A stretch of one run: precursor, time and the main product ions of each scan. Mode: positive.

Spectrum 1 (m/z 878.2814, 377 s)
big peaks, above 25% of base peak: m/z 828.547
mid-size peaks, 5-25%: m/z 769.475, 645.483
small peaks, below 5%: m/z 878.279, 832.576, 816.585, 808.568, 807.568, 806.562, 804.546, 783.561, 770.562, 758.561, 623.496, 184.072

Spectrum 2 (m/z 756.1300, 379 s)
big peaks, above 25% of base peak: m/z 734.558, 184.072
mid-size peaks, 5-25%: m/z 732.551
small peaks, below 5%: m/z 733.555, 186.076, 185.075

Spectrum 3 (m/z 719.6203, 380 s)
big peaks, above 25% of base peak: m/z 185.075, 184.073
mid-size peaks, 5-25%: m/z 186.077
small peaks, below 5%: m/z 717.281, 701.582, 124.999

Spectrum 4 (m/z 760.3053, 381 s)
big peaks, above 25% of base peak: m/z 185.075, 184.072
mid-size peaks, 5-25%: m/z 758.137, 186.077
small peaks, below 5%: m/z 758.564, 124.999, 86.097

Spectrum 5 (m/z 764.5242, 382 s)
big peaks, above 25% of base peak: m/z 764.532, 760.573, 623.501, 579.532, 184.072
mid-size peaks, 5-25%: m/z 186.077, 185.075
small peaks, below 5%: m/z 759.573, 124.999

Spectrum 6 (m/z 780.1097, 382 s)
big peaks, above 25% of base peak: m/z 764.532, 760.573, 759.570, 758.566, 623.500, 579.532, 184.072
mid-size peaks, 5-25%: m/z 721.476, 597.481
small peaks, below 5%: m/z 778.044, 761.578, 575.503, 186.078, 185.076, 146.981

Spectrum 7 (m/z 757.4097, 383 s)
big peaks, above 25% of base peak: m/z 184.073
mid-size peaks, 5-25%: m/z 185.072, 124.999
small peaks, below 5%: m/z 739.588, 571.464

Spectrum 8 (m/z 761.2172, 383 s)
big peaks, above 25% of base peak: m/z 185.076, 184.073
mid-size peaks, 5-25%: m/z 758.568, 757.556, 186.077
small peaks, below 5%: m/z 759.138, 124.999

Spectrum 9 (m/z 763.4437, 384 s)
big peaks, above 25% of base peak: m/z 761.574, 186.077, 185.076, 184.072
mid-size peaks, 5-25%: m/z 760.568, 187.079

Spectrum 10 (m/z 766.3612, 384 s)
big peaks, above 25% of base peak: m/z 763.581, 762.579, 184.072
mid-size peaks, 5-25%: m/z 761.573, 758.566, 625.512
small peaks, below 5%: m/z 760.574, 624.507, 623.505, 581.537, 580.538, 187.080, 186.076, 185.075

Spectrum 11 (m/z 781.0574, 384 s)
big peaks, above 25% of base peak: m/z 766.570, 762.578, 758.565, 184.072
mid-size peaks, 5-25%: m/z 763.583, 761.578, 760.573, 759.569, 722.481, 721.475, 625.511, 598.486, 597.483, 581.540
small peaks, below 5%: m/z 580.534, 576.503, 575.498, 146.979

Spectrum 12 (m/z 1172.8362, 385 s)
big peaks, above 25% of base peak: m/z 792.586, 184.072
mid-size peaks, 5-25%: m/z 809.584, 808.584, 782.571, 781.551, 780.552, 766.573, 762.579, 759.570, 758.565
small peaks, below 5%: m/z 804.554, 784.579, 783.563, 761.574, 721.484, 651.523, 597.485

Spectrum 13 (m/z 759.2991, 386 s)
big peaks, above 25% of base peak: m/z 185.075, 184.073
mid-size peaks, 5-25%: m/z 757.141, 184.959, 124.999
small peaks, below 5%: m/z 759.291, 756.140, 748.529, 746.566, 576.503, 503.329, 497.340, 496.337, 186.159, 185.780, 184.863, 184.850, 86.097

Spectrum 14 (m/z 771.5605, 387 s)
big peaks, above 25% of base peak: m/z 761.578, 184.073
mid-size peaks, 5-25%: m/z 771.571, 186.077, 185.076

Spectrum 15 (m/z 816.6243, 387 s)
big peaks, above 25% of base peak: m/z 771.571, 761.577, 758.568, 184.073
small peaks, below 5%: m/z 808.585, 806.571, 784.584, 783.568, 782.557, 760.577, 759.570, 582.541, 581.540, 185.075

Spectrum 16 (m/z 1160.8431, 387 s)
big peaks, above 25% of base peak: m/z 761.578, 758.568
mid-size peaks, 5-25%: m/z 816.609, 804.550, 782.566, 781.553, 780.550, 771.573, 759.573, 184.072
small peaks, below 5%: m/z 808.583, 806.563, 805.555, 784.589, 783.569, 760.577, 582.543

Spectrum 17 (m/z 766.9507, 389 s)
big peaks, above 25% of base peak: m/z 758.569
mid-size peaks, 5-25%: m/z 716.521, 625.517, 575.503, 184.073
small peaks, below 5%: m/z 759.573, 626.520

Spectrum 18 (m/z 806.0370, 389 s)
big peaks, above 25% of base peak: m/z 758.568, 184.073
mid-size peaks, 5-25%: m/z 766.566, 625.517
small peaks, below 5%: m/z 803.982, 786.595, 785.587, 784.581, 767.552, 759.572, 747.493, 716.520, 626.522, 623.498, 622.491, 575.499, 124.999

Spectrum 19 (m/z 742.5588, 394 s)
big peaks, above 25% of base peak: m/z 731.603, 601.517
mid-size peaks, 5-25%: m/z 184.072

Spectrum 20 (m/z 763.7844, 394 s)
big peaks, above 25% of base peak: m/z 742.536, 601.517
mid-size peaks, 5-25%: m/z 184.072
small peaks, below 5%: m/z 731.603, 186.076, 185.075

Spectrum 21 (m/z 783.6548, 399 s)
big peaks, above 25% of base peak: m/z 766.573, 184.073
mid-size peaks, 5-25%: m/z 185.076
small peaks, below 5%: m/z 781.060, 625.516

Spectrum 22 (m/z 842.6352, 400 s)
big peaks, above 25% of base peak: m/z 807.571, 784.583
mid-size peaks, 5-25%: m/z 842.632, 808.582, 184.072
small peaks, below 5%: m/z 830.564, 806.565, 783.568, 748.496, 624.501

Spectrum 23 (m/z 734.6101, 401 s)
big peaks, above 25% of base peak: m/z 724.526, 184.073
mid-size peaks, 5-25%: m/z 583.505, 364.260, 361.273, 186.077, 185.075
small peaks, below 5%: m/z 732.216, 484.281

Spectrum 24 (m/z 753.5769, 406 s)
big peaks, above 25% of base peak: m/z 753.583
mid-size peaks, 5-25%: m/z 694.512, 612.537, 570.519
small peaks, below 5%: m/z 751.250, 751.115, 742.554, 734.542, 392.285, 370.358, 369.345, 362.275, 361.275, 184.074, 175.147, 146.983, 135.117, 131.084

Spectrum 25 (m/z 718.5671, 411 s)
big peaks, above 25% of base peak: m/z 718.568, 700.524, 577.518, 337.273, 184.072
mid-size peaks, 5-25%: m/z 559.505, 364.260
small peaks, below 5%: m/z 682.519, 460.286, 445.120, 438.288, 371.100, 355.068, 338.677, 313.275, 279.265, 266.282, 185.076

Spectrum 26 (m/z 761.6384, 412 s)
big peaks, above 25% of base peak: m/z 185.075, 184.073
mid-size peaks, 5-25%: m/z 759.150, 757.617, 184.960, 125.000
small peaks, below 5%: m/z 744.586, 578.521, 505.347, 497.341, 496.338, 184.863, 184.850, 86.097

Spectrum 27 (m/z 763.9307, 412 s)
big peaks, above 25% of base peak: m/z 761.585, 185.076, 184.073
mid-size peaks, 5-25%: m/z 186.077
small peaks, below 5%: m/z 761.146, 124.999

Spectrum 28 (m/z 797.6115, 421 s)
big peaks, above 25% of base peak: m/z 797.612, 770.604, 184.073
mid-size peaks, 5-25%: m/z 786.599, 629.540
small peaks, below 5%: m/z 787.601, 784.577, 783.569, 782.565, 762.589, 761.586, 760.583, 749.507, 628.540, 627.529, 625.517, 186.077, 185.076

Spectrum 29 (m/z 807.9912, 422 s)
big peaks, above 25% of base peak: m/z 787.601, 786.597, 184.073
mid-size peaks, 5-25%: m/z 788.604
small peaks, below 5%: m/z 749.507, 625.513, 603.529, 524.367, 506.358, 502.327, 185.075, 124.999

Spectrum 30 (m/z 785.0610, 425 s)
big peaks, above 25% of base peak: m/z 768.570, 627.533, 184.073
mid-size peaks, 5-25%: m/z 341.304, 185.076
small peaks, below 5%: m/z 782.563, 761.586, 760.582, 124.999

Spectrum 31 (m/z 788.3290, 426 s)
big peaks, above 25% of base peak: m/z 185.075, 184.073
mid-size peaks, 5-25%: m/z 786.076, 186.077
small peaks, below 5%: m/z 785.584, 784.581, 124.999

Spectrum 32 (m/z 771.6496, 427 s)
big peaks, above 25% of base peak: m/z 760.584, 184.073
small peaks, below 5%: m/z 630.549, 185.076, 124.999

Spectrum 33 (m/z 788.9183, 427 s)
big peaks, above 25% of base peak: m/z 185.076, 184.073
mid-size peaks, 5-25%: m/z 786.081, 771.616, 186.078
small peaks, below 5%: m/z 760.584, 124.999

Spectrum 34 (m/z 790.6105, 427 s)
big peaks, above 25% of base peak: m/z 790.613, 788.607, 184.073
mid-size peaks, 5-25%: m/z 186.077, 185.076
small peaks, below 5%: m/z 187.080, 124.999

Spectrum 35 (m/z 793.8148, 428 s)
big peaks, above 25% of base peak: m/z 790.612, 788.606
mid-size peaks, 5-25%: m/z 184.072
small peaks, below 5%: m/z 789.609, 786.601, 760.584, 652.536, 186.078, 185.076

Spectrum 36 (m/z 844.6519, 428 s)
big peaks, above 25% of base peak: m/z 810.600, 786.600, 184.073
mid-size peaks, 5-25%: m/z 844.648
small peaks, below 5%: m/z 809.646

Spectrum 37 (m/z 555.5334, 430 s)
big peaks, above 25% of base peak: m/z 537.532, 534.522, 265.270, 264.267
mid-size peaks, 5-25%: m/z 555.541, 535.525, 519.520, 516.512, 282.278, 267.278, 266.273, 252.267
small peaks, below 5%: m/z 536.530, 504.510, 284.284, 283.280, 254.272, 253.271

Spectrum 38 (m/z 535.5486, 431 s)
big peaks, above 25% of base peak: m/z 265.271, 264.268
mid-size peaks, 5-25%: m/z 517.514, 505.515, 283.281, 282.278, 253.271, 252.267
small peaks, below 5%: m/z 271.281, 270.277

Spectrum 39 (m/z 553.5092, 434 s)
big peaks, above 25% of base peak: m/z 535.527, 265.272, 264.268
mid-size peaks, 5-25%: m/z 517.516
small peaks, below 5%: m/z 505.516, 283.281, 282.278, 253.270, 252.268

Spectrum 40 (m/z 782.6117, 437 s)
big peaks, above 25% of base peak: m/z 776.577, 774.599, 385.273, 184.073
mid-size peaks, 5-25%: m/z 635.539, 392.291
small peaks, below 5%: m/z 752.557, 744.590, 723.540, 723.492, 641.544, 185.075

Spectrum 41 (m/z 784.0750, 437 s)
big peaks, above 25% of base peak: m/z 782.574, 184.073
mid-size peaks, 5-25%: m/z 776.567, 774.598
small peaks, below 5%: m/z 781.616, 723.547, 723.497, 641.552, 635.537, 599.555, 392.292, 385.273, 185.076, 124.999

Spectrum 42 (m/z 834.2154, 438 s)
big peaks, above 25% of base peak: m/z 834.219, 810.599, 184.073
mid-size peaks, 5-25%: m/z 775.522, 651.532, 445.119, 429.085, 371.100, 355.069
small peaks, below 5%: m/z 831.924, 809.649, 809.590, 629.546, 359.027, 299.061, 223.062

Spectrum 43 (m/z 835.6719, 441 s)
big peaks, above 25% of base peak: m/z 812.616, 184.073
mid-size peaks, 5-25%: m/z 776.526, 652.535
small peaks, below 5%: m/z 832.926, 775.522, 651.533, 630.554, 446.120, 373.098, 372.102, 371.101, 356.070, 355.069, 185.076

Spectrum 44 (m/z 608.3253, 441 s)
big peaks, above 25% of base peak: m/z 608.322, 573.491
mid-size peaks, 5-25%: m/z 338.184, 335.253, 313.274, 311.259, 282.122, 281.119, 279.113, 272.205, 215.141
small peaks, below 5%: m/z 591.506, 337.268, 337.186, 336.178, 280.120, 273.210, 261.217

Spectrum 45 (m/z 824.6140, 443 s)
big peaks, above 25% of base peak: m/z 824.622, 822.633, 820.619, 184.073
mid-size peaks, 5-25%: m/z 815.625
small peaks, below 5%: m/z 806.650, 794.600, 764.603, 762.597, 185.076

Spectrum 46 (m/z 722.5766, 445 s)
big peaks, above 25% of base peak: m/z 581.541
mid-size peaks, 5-25%: m/z 580.537, 579.533
small peaks, below 5%: m/z 184.072

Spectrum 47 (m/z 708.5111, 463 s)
big peaks, above 25% of base peak: m/z 708.508, 663.449, 660.556, 636.553, 601.514, 339.288
mid-size peaks, 5-25%: m/z 643.526, 625.519, 619.526, 607.388, 551.327, 495.267, 369.350, 337.272, 287.235
small peaks, below 5%: m/z 439.205, 361.270, 269.228

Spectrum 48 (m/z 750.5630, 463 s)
big peaks, above 25% of base peak: m/z 750.552, 708.508, 663.452, 607.388, 601.514
mid-size peaks, 5-25%: m/z 660.555, 643.531, 636.550, 625.515, 619.526, 551.326, 495.263, 369.351, 339.289, 337.272, 88.112
small peaks, below 5%: m/z 439.205, 361.277

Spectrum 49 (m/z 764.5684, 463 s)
big peaks, above 25% of base peak: m/z 750.554, 708.507, 663.451, 601.517, 185.075, 184.072
mid-size peaks, 5-25%: m/z 660.554, 643.528, 636.553, 625.517, 619.526, 607.389, 579.533, 551.327, 495.265, 339.289, 186.077
small peaks, below 5%: m/z 369.352

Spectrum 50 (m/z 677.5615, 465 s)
big peaks, above 25% of base peak: m/z 601.517, 383.327, 59.063
mid-size peaks, 5-25%: m/z 412.351, 369.354
small peaks, below 5%: m/z 601.479, 601.450, 545.487, 384.320, 370.352, 369.331, 265.248, 263.239, 259.246, 175.140, 149.134, 147.118, 135.115

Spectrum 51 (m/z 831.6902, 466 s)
big peaks, above 25% of base peak: m/z 831.691, 825.676, 814.629, 184.072
mid-size peaks, 5-25%: m/z 773.647
small peaks, below 5%: m/z 825.570

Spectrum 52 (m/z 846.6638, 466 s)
big peaks, above 25% of base peak: m/z 831.692, 825.673, 788.613
mid-size peaks, 5-25%: m/z 814.630, 773.645, 184.072
small peaks, below 5%: m/z 831.595, 787.555

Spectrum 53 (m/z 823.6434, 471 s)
big peaks, above 25% of base peak: m/z 823.642, 810.599
mid-size peaks, 5-25%: m/z 808.582, 751.522, 184.072
small peaks, below 5%: m/z 799.666, 792.666, 764.581, 751.575, 640.592, 630.614, 627.584, 627.529, 605.548, 264.267, 185.077

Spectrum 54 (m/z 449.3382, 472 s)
big peaks, above 25% of base peak: m/z 149.022
mid-size peaks, 5-25%: m/z 436.349, 391.284, 279.158, 209.078, 191.069, 167.033, 59.062
small peaks, below 5%: m/z 391.252, 390.046, 216.978

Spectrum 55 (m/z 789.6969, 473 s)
big peaks, above 25% of base peak: m/z 760.585, 184.073
mid-size peaks, 5-25%: m/z 758.568, 185.076
small peaks, below 5%: m/z 787.126, 771.661, 186.077

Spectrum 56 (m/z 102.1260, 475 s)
big peaks, above 25% of base peak: m/z 102.128, 60.083, 60.047

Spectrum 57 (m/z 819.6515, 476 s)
big peaks, above 25% of base peak: m/z 809.648, 750.573
mid-size peaks, 5-25%: m/z 802.633, 782.564, 626.583
small peaks, below 5%: m/z 809.575, 761.586, 184.072

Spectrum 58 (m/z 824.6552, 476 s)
big peaks, above 25% of base peak: m/z 824.649, 809.647
mid-size peaks, 5-25%: m/z 819.691, 813.681, 802.638, 750.574, 184.073
small peaks, below 5%: m/z 819.597, 814.688, 782.569, 776.592, 761.587, 626.580

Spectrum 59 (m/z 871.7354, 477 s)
big peaks, above 25% of base peak: m/z 835.662, 813.681, 776.589
mid-size peaks, 5-25%: m/z 871.734, 652.597, 184.073
small peaks, below 5%: m/z 824.650

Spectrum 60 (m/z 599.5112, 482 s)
big peaks, above 25% of base peak: m/z 369.350
mid-size peaks, 5-25%: m/z 599.510, 558.487, 59.062
small peaks, below 5%: m/z 541.464, 287.271, 273.257, 259.241, 243.208, 233.225, 231.099, 161.131, 147.116

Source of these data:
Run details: run type: pooled QC
Project: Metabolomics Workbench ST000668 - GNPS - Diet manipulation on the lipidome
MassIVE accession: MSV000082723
